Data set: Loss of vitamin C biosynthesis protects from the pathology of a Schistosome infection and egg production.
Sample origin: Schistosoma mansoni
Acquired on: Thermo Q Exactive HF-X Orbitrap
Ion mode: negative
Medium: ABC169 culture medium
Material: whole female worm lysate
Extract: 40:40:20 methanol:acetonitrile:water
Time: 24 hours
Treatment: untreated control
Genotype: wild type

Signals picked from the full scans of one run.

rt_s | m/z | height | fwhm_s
135 | 269.139 | 1.8e5 | 25
135 | 114.926 | 1.6e5 | 9
135 | 155.037 | 1.5e5 | 11
135 | 255.088 | 1.3e5 | 7
136 | 114.913 | 1.0e6 | 24
137 | 135.049 | 2.9e5 | 15
138 | 117.019 | 6.1e5 | 54
138 | 134.865 | 2.3e5 | 20
140 | 409.405 | 1.8e5 | 10
140 | 316.254 | 1.8e5 | 10
140 | 110.025 | 1.8e5 | 7
140 | 100.012 | 1.6e5 | 24
141 | 297.153 | 2.9e6 | 33
141 | 155.108 | 2.8e6 | 32
141 | 281.249 | 2.3e6 | 67
141 | 116.928 | 1.9e6 | 32
141 | 103.957 | 1.9e6 | 31
141 | 171.008 | 8.4e5 | 12
141 | 379.252 | 8.0e5 | 45
141 | 255.310 | 7.6e5 | 14
141 | 285.271 | 7.4e5 | 22
141 | 255.225 | 6.5e5 | 25
141 | 292.083 | 6.4e5 | 27
141 | 209.916 | 6.4e5 | 19
141 | 254.148 | 4.7e5 | 18
141 | 210.158 | 4.6e5 | 19
141 | 179.989 | 4.5e5 | 37
141 | 313.165 | 4.2e5 | 23
141 | 238.878 | 4.1e5 | 44
141 | 184.913 | 4.0e5 | 16
141 | 398.200 | 3.9e5 | 22
141 | 252.124 | 3.8e5 | 25
141 | 400.343 | 3.5e5 | 11
141 | 72.993 | 3.4e5 | 28
141 | 283.192 | 3.3e5 | 44
141 | 109.942 | 3.1e5 | 14
141 | 116.937 | 3.0e5 | 12
141 | 128.037 | 3.0e5 | 22
141 | 447.134 | 2.9e5 | 19
141 | 892.606 | 2.2e5 | 8
141 | 103.040 | 2.2e5 | 32
141 | 184.904 | 2.2e5 | 19
141 | 164.072 | 1.9e5 | 15
141 | 331.264 | 1.9e5 | 12
141 | 184.991 | 1.8e5 | 10
141 | 127.899 | 1.8e5 | 10
141 | 207.139 | 1.6e5 | 8
141 | 292.802 | 1.5e5 | 15
141 | 167.144 | 1.4e5 | 16
142 | 156.991 | 1.8e6 | 67
142 | 818.592 | 6.6e5 | 24
142 | 255.159 | 5.7e5 | 7
142 | 283.257 | 3.9e5 | 10
142 | 866.591 | 3.8e5 | 26
142 | 722.513 | 3.5e5 | 40
142 | 125.902 | 3.3e5 | 29
142 | 167.020 | 2.2e5 | 15
142 | 582.377 | 2.0e5 | 12
142 | 132.923 | 2.0e5 | 36
142 | 140.986 | 1.7e5 | 14
142 | 101.042 | 1.6e5 | 29
144 | 114.913 | 1.2e6 | 8
144 | 170.971 | 9.3e5 | 20
144 | 221.155 | 2.8e5 | 14
144 | 171.025 | 2.0e5 | 18
144 | 186.911 | 1.7e5 | 15
144 | 311.175 | 1.6e5 | 9
145 | 236.096 | 4.4e5 | 25
145 | 171.000 | 1.8e5 | 12
145 | 307.065 | 1.5e5 | 9
146 | 125.899 | 2.9e6 | 43
146 | 253.145 | 2.5e6 | 19
146 | 209.155 | 2.3e6 | 19
146 | 236.105 | 5.3e5 | 11
146 | 233.022 | 4.2e5 | 25
146 | 184.984 | 4.2e5 | 22
146 | 292.131 | 2.3e5 | 19
146 | 127.015 | 2.2e5 | 36
146 | 845.610 | 2.2e5 | 14
146 | 842.589 | 2.2e5 | 20
146 | 267.233 | 2.1e5 | 15
146 | 255.197 | 1.9e5 | 9
146 | 441.299 | 1.9e5 | 7
146 | 144.066 | 1.8e5 | 17
146 | 138.941 | 1.7e5 | 7
146 | 132.038 | 1.7e5 | 8
146 | 183.913 | 1.7e5 | 25
146 | 241.181 | 1.6e5 | 6
146 | 232.925 | 1.4e5 | 7
146 | 280.236 | 1.4e5 | 8
146 | 139.040 | 1.1e5 | 9
147 | 143.108 | 2.7e6 | 20
147 | 298.156 | 6.5e5 | 27
147 | 199.134 | 6.1e5 | 20
147 | 299.027 | 2.1e5 | 20
147 | 213.015 | 2.1e5 | 9
147 | 94.998 | 2.0e5 | 11
147 | 212.060 | 1.9e5 | 9
147 | 170.004 | 1.7e5 | 10
147 | 171.027 | 1.6e5 | 12
